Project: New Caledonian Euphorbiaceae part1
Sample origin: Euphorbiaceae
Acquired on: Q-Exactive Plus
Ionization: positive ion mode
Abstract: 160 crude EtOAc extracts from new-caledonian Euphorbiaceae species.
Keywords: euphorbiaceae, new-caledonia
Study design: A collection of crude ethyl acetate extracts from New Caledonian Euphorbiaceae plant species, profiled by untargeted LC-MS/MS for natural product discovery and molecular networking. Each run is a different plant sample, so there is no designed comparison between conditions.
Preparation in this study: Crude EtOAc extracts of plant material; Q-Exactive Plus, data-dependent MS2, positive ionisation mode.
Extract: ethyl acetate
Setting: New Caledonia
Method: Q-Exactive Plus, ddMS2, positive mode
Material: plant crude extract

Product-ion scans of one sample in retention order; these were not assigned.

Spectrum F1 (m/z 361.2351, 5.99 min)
mz,intensity
79.0543,26
95.0858,41
107.9440,28
114.1069,28
116.9301,27
262.0288,35
299.0162,28
301.1357,27
361.2351,999

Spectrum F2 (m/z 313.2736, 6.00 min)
mz,intensity
55.0550,108
57.0342,300
57.0706,999
67.0548,152
69.0704,183
71.0861,746
81.0703,239
83.0860,209
85.1016,431
95.0859,395
97.1015,118
109.1014,198
123.1172,74
313.2743,95

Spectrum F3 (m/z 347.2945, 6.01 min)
mz,intensity
69.0704,999
81.0703,735
93.0702,570
95.0859,733
105.0702,287
107.0857,517
109.1014,410
119.0855,388
121.1013,876
123.1167,202
133.1012,335
135.1168,405
147.1167,301
175.1480,453

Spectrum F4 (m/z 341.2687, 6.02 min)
mz,intensity
55.0549,295
67.0548,455
69.0704,496
81.0703,822
83.0858,470
93.0701,344
95.0858,999
97.1014,370
109.1013,527
121.1013,586
123.1168,267
133.1011,325
135.1166,492
147.1166,256

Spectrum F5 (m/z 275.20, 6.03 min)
mz,intensity
67.0548,305
69.0704,253
81.0704,469
91.0545,487
93.0703,354
95.0858,369
105.0701,733
107.0858,312
119.0856,812
133.1011,999
145.1011,290
147.1168,628
196.9740,441
275.2002,828

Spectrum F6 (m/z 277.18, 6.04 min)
mz,intensity
67.0548,200
69.0704,171
79.0547,260
81.0703,366
93.0702,516
95.0859,202
105.0701,122
107.0858,336
109.1014,197
121.1012,272
133.1011,125
135.1167,246
137.0596,999
147.1167,112

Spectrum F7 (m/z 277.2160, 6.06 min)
mz,intensity
67.0548,128
69.0704,96
79.0547,164
81.0703,220
93.0702,285
95.0858,129
107.0857,198
109.1013,92
111.0442,110
121.1012,146
133.1012,85
135.1167,174
137.0596,999
149.1322,73

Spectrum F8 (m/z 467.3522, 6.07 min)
mz,intensity
95.0858,373
107.0856,416
109.1015,302
119.0857,420
121.1011,384
133.1011,448
145.1011,396
159.1168,396
175.1480,316
187.1480,361
189.1636,956
201.1636,999
213.1644,307
215.1795,422

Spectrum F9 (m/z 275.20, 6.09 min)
mz,intensity
67.0548,334
81.0703,564
91.0545,612
93.0701,460
95.0858,346
105.0700,905
107.0857,422
119.0856,923
133.1010,999
145.1009,346
147.1165,914
159.1166,363
196.9740,445
275.2003,914

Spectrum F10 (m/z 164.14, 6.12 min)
mz,intensity
72.9376,148
81.0704,19
90.9480,59
95.0857,16
107.0857,23
113.9638,539
115.9429,16
119.0857,29
121.1010,17
131.9741,146
137.0596,26
137.0958,20
147.0799,23
164.1431,999

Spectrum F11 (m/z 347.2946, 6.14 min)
mz,intensity
69.0704,500
81.0703,631
93.0702,270
95.0859,999
105.0700,217
107.0858,614
109.1014,718
119.0856,257
121.1012,693
123.1168,225
133.1012,276
135.1167,194
147.1168,279
149.1318,191

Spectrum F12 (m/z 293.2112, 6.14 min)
mz,intensity
67.0549,674
79.0547,301
81.0704,982
93.0701,603
95.0859,999
105.0700,348
107.0859,417
109.1015,549
111.0444,247
119.0857,325
121.1015,367
133.1010,379
135.1165,302
275.1613,270

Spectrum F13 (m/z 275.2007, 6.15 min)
mz,intensity
67.0548,280
81.0704,345
91.0546,310
93.0702,391
95.0859,277
105.0701,324
119.0856,340
131.0854,407
133.1011,370
145.1011,640
147.1167,341
159.1166,369
215.1792,999
275.2005,535

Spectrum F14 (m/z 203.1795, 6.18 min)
mz,intensity
81.0704,176
93.0703,160
95.0859,533
105.0701,214
107.0858,327
109.1014,398
119.0856,233
121.1014,169
123.1170,82
133.1012,244
147.1167,461
161.1324,196
175.1480,102
203.1794,999

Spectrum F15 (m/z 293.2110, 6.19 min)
mz,intensity
67.0548,739
79.0547,321
81.0704,999
93.0703,551
95.0859,919
101.0236,322
105.0702,268
107.0858,342
109.1014,549
111.0443,342
119.0857,279
121.1013,397
133.1012,265
135.1168,293

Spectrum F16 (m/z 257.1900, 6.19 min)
mz,intensity
131.0855,160
141.0699,120
145.0647,140
145.1011,168
155.0854,126
159.1167,148
169.1011,276
183.1168,162
187.1116,161
201.1273,163
213.1638,217
215.1793,271
239.1793,321
257.1899,999

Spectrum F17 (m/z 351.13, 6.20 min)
mz,intensity
142.9799,441
150.9699,728
156.9956,496
159.0112,492
160.9541,999
167.0159,444
171.0112,940
178.9648,487
179.0163,623
181.0316,474
185.0266,724
187.0061,510
193.0320,627
207.0479,429

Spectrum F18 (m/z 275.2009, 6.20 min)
mz,intensity
67.0549,165
81.0704,270
91.0547,207
93.0703,219
95.0860,170
131.0857,326
133.1013,197
145.1013,551
147.1169,142
159.1169,344
161.1325,154
173.1326,224
215.1795,999
275.2006,306

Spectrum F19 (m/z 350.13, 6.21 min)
mz,intensity
140.9846,404
148.9745,634
155.0002,418
157.0159,416
158.9587,999
165.0213,422
167.0004,378
169.0160,905
177.0211,561
179.0365,466
183.0316,558
185.0109,459
191.0364,577
227.0208,348

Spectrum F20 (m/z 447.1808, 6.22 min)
mz,intensity
95.0497,35
105.0339,999
106.0372,136
137.0598,74
161.0598,120
163.0754,53
233.0963,55
261.0913,41
265.0865,90
265.1227,44
293.1174,77
294.1217,41
297.1124,143
298.1157,59

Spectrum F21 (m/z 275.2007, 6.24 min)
mz,intensity
67.0548,323
79.0547,555
81.0703,421
93.0702,999
95.0858,347
105.0701,208
107.0857,639
121.1012,617
131.0854,214
133.1011,240
135.1167,638
145.1010,329
149.1323,279
215.1791,445

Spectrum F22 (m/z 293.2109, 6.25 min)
mz,intensity
67.0547,748
79.0547,304
81.0703,999
93.0702,632
95.0858,936
101.0235,312
105.0701,294
107.0857,413
109.1013,576
111.0442,340
119.0856,320
121.1011,400
133.1011,331
135.1167,336

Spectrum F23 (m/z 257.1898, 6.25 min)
mz,intensity
121.1012,599
131.0854,218
145.1008,329
155.0856,174
157.1011,175
159.1163,219
169.1010,301
173.1321,187
183.1163,194
199.1479,286
213.1634,261
215.1792,255
239.1791,347
257.1898,999

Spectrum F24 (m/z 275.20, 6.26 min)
mz,intensity
67.0547,156
81.0703,258
91.0545,203
93.0703,242
95.0857,158
105.0701,182
119.0856,200
131.0855,311
133.1010,235
145.1011,569
147.1167,178
159.1167,309
215.1792,999
275.2000,350

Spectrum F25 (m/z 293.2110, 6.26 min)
mz,intensity
67.0549,771
79.0547,350
81.0704,999
93.0703,672
95.0859,901
105.0702,287
107.0859,537
109.1015,590
111.0443,372
119.0855,379
121.1014,446
123.1171,322
133.1011,392
135.1167,505

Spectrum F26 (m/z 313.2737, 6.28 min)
mz,intensity
57.0342,252
57.0705,999
67.0547,200
69.0704,186
71.0861,669
81.0703,265
83.0860,208
85.1016,409
93.0703,96
95.0858,375
97.1012,123
109.1013,187
218.8676,144
313.2737,89

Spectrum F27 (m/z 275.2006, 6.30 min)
mz,intensity
67.0548,307
79.0547,341
81.0703,474
93.0702,704
95.0858,329
107.0857,387
119.0856,287
121.1012,392
131.0855,387
133.1010,338
135.1167,372
145.1010,621
159.1166,375
215.1792,999

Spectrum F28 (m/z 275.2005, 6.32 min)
mz,intensity
81.0703,319
91.0545,251
93.0701,302
95.0858,249
105.0700,284
119.0856,263
131.0854,382
133.1011,356
145.1010,667
147.1166,277
159.1167,404
173.1325,241
215.1791,999
275.1999,398

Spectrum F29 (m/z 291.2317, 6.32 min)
mz,intensity
67.0548,344
69.0704,191
79.0547,496
81.0703,560
93.0702,999
95.0858,432
105.0700,229
107.0857,750
109.1013,251
119.0855,231
121.1012,771
133.1011,246
135.1167,857
149.1323,523

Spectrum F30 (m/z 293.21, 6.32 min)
mz,intensity
67.0548,647
79.0546,411
81.0703,999
93.0701,748
95.0858,906
105.0701,382
107.0857,490
109.1013,545
111.0442,308
119.0857,278
121.1012,453
123.1167,278
133.1010,319
135.1166,452

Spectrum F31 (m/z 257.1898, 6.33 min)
mz,intensity
121.1012,999
131.0853,221
135.0802,221
143.0850,210
145.1009,313
157.1008,243
159.1167,241
173.1320,204
183.1169,245
199.1482,420
215.1795,201
233.9003,209
239.1787,261
257.1895,859

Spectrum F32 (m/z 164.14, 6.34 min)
mz,intensity
72.9376,138
81.0702,16
90.9480,57
93.0702,16
95.0492,19
99.9484,14
107.0857,31
109.0650,14
113.9638,549
119.0857,19
121.1012,13
131.9741,124
135.1038,15
164.1431,999

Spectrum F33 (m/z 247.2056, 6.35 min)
mz,intensity
81.0704,434
95.0859,400
107.0857,289
119.0854,262
121.1011,360
133.1010,252
135.1168,278
147.1166,344
149.1324,360
159.1167,346
173.1324,465
203.1793,617
229.1948,999
247.2054,991

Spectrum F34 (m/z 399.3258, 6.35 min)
mz,intensity
81.0703,471
93.0701,243
95.0858,999
107.0857,449
109.1014,425
119.0855,245
121.1012,513
133.1010,292
135.1168,669
147.1167,370
149.1322,385
161.1322,218
191.1791,546
203.1788,251

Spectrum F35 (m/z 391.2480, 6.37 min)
mz,intensity
81.0702,245
93.0701,274
95.0858,244
117.0546,853
131.0853,361
145.1009,381
149.0231,721
159.1166,313
173.1323,216
213.1634,218
215.1790,999
229.1947,458
239.1790,245
257.1897,386

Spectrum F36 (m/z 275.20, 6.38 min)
mz,intensity
81.0702,678
91.0545,509
93.0702,662
95.0858,570
105.0701,721
119.0855,726
121.1010,440
131.0854,459
133.1010,843
145.1009,646
147.1166,607
159.1166,512
215.1791,999
275.2002,772

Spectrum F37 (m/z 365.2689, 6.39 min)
mz,intensity
67.0549,448
69.0705,298
79.0548,620
81.0703,773
91.0545,240
93.0702,999
95.0859,559
107.0859,723
109.1014,252
119.0857,315
121.1013,554
133.1013,302
135.1169,413
147.1167,274

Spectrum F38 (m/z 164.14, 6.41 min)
mz,intensity
72.9376,131
90.9480,55
93.0702,16
99.9481,14
107.0857,30
113.9637,533
115.9430,15
119.0853,16
121.1011,17
131.9741,138
133.9534,13
135.1041,13
140.9843,19
164.1431,999

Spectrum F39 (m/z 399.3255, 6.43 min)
mz,intensity
81.0703,454
93.0701,223
95.0858,999
107.0856,429
109.1013,621
119.0856,277
121.1012,581
123.1168,242
133.1010,291
135.1166,734
147.1166,405
149.1323,470
177.1270,235
191.1791,672

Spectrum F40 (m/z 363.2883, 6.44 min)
mz,intensity
69.0704,363
81.0702,619
93.0702,457
95.0858,759
107.0858,963
109.1013,567
119.0854,371
121.1011,787
133.1009,604
135.1167,368
149.1322,715
173.1326,506
175.1476,353
363.2865,999

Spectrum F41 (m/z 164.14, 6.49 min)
mz,intensity
63.9177,42
72.9376,144
81.0702,13
90.9480,61
95.0494,14
100.0246,14
107.0856,35
113.9637,590
115.9429,16
119.0857,13
121.1009,15
131.9740,148
135.1038,16
164.1430,999

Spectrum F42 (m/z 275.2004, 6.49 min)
mz,intensity
81.0702,502
91.0546,441
93.0702,583
105.0701,827
107.0857,483
119.0857,822
121.1010,424
131.0855,373
133.1011,999
135.1167,457
145.1012,442
147.1166,774
159.1167,405
275.2003,824

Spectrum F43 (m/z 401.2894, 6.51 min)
mz,intensity
57.0706,999
67.0548,205
69.0341,200
69.0705,214
71.0861,816
81.0339,230
81.0703,369
83.0859,265
85.0289,187
85.1016,536
95.0858,617
97.0288,122
97.1014,152
109.1013,304

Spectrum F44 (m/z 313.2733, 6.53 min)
mz,intensity
55.0549,95
57.0341,295
57.0705,999
67.0547,136
69.0704,174
71.0860,742
81.0702,220
83.0859,208
85.1015,445
95.0857,374
97.1014,133
109.1012,175
168.9801,80
313.2763,95

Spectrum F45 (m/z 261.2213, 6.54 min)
mz,intensity
67.0548,466
79.0547,572
81.0703,749
93.0702,999
95.0858,671
107.0857,836
109.1013,364
121.1012,901
135.1167,773
147.1166,288
149.1323,600
163.1479,466
243.2104,529
261.2209,632

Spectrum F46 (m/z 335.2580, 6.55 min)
mz,intensity
57.0342,351
67.0549,754
69.0705,247
79.0547,300
81.0704,993
93.0702,533
95.0859,999
107.0858,451
109.1014,551
121.1014,439
133.1013,240
135.1169,391
149.1326,394
335.2571,219

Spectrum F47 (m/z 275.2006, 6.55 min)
mz,intensity
67.0549,327
81.0704,496
91.0546,486
93.0702,501
95.0860,439
105.0702,767
107.0858,473
119.0857,840
131.0854,322
133.1013,961
135.1169,440
145.1013,358
147.1168,886
275.2007,999

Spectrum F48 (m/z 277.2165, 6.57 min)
mz,intensity
67.0548,141
69.0704,124
79.0547,219
81.0703,271
93.0702,405
95.0858,217
107.0858,274
119.0856,129
121.1013,260
133.1010,110
135.1168,248
137.0596,999
147.1165,117
149.1324,120

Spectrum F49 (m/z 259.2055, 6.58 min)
mz,intensity
105.0701,653
117.0700,469
119.0856,522
131.0855,466
133.1011,703
143.0853,307
145.1011,520
147.1167,430
159.1167,999
171.1168,323
173.1323,685
185.1324,454
241.1949,293
259.2056,548

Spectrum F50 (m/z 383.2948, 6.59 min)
mz,intensity
95.0859,208
107.0857,177
109.1013,259
121.1013,377
133.1011,233
135.1169,216
145.1010,269
147.1168,164
159.1167,377
173.1323,174
187.1481,198
199.1479,127
201.1637,999
203.1794,194

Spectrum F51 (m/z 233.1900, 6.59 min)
mz,intensity
57.0705,44
177.1271,5
217.1586,149
218.1620,18
233.1898,999

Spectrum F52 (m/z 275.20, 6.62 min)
mz,intensity
81.0705,444
91.0547,448
93.0703,420
95.0859,403
105.0702,859
107.0858,416
119.0857,877
121.1013,333
131.0858,308
133.1013,979
145.1011,369
147.1168,744
159.1169,334
275.2008,999

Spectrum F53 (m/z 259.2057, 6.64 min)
mz,intensity
105.0702,999
117.0701,414
119.0857,785
131.0856,548
133.1012,810
145.1011,646
147.1168,812
159.1168,905
161.1325,640
171.1168,428
173.1325,573
185.1324,516
241.1948,615
259.2055,937

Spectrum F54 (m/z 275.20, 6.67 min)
mz,intensity
81.0703,586
91.0546,456
93.0702,467
95.0858,444
105.0701,790
107.0858,438
119.0856,811
121.1014,379
131.0855,346
133.1011,978
145.1009,382
147.1166,672
159.1167,335
275.2002,999

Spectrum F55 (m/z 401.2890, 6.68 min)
mz,intensity
57.0706,959
67.0549,248
69.0705,199
71.0861,809
81.0703,452
83.0859,351
85.1016,474
95.0859,613
97.0287,999
99.0443,512
109.1014,377
127.0390,259
283.2620,272
311.2943,249

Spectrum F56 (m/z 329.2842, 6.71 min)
mz,intensity
63.9489,539
81.0702,715
95.0858,999
107.0856,759
109.1013,734
119.0856,546
121.1011,758
133.1011,535
135.1168,480
147.1165,606
159.1166,450
161.1322,551
173.1322,476
215.1792,451

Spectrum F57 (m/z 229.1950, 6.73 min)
mz,intensity
105.0702,84
107.0857,45
109.1013,60
119.0856,79
121.1012,85
131.0854,323
133.1010,84
145.1010,389
147.1167,50
159.1166,243
173.1323,999
174.1357,99
187.1479,92
229.1949,392

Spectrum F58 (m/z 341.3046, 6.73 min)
mz,intensity
55.0549,96
57.0342,298
57.0706,999
67.0548,129
69.0704,176
71.0861,797
81.0704,250
83.0860,163
85.1016,431
95.0858,334
97.1014,128
109.1013,200
123.1169,66
341.3049,90

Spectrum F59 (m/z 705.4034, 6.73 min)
mz,intensity
81.0702,15
93.0698,10
95.0856,10
107.0852,18
185.0420,17
347.0946,47
543.3503,903
544.3536,128
705.4025,999

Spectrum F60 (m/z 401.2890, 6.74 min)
mz,intensity
57.0706,999
64.0242,301
69.0341,301
69.0706,299
71.0861,785
81.0341,346
81.0704,537
83.0860,328
85.1016,455
95.0860,731
97.0288,513
99.0443,360
109.1015,379
283.2633,363
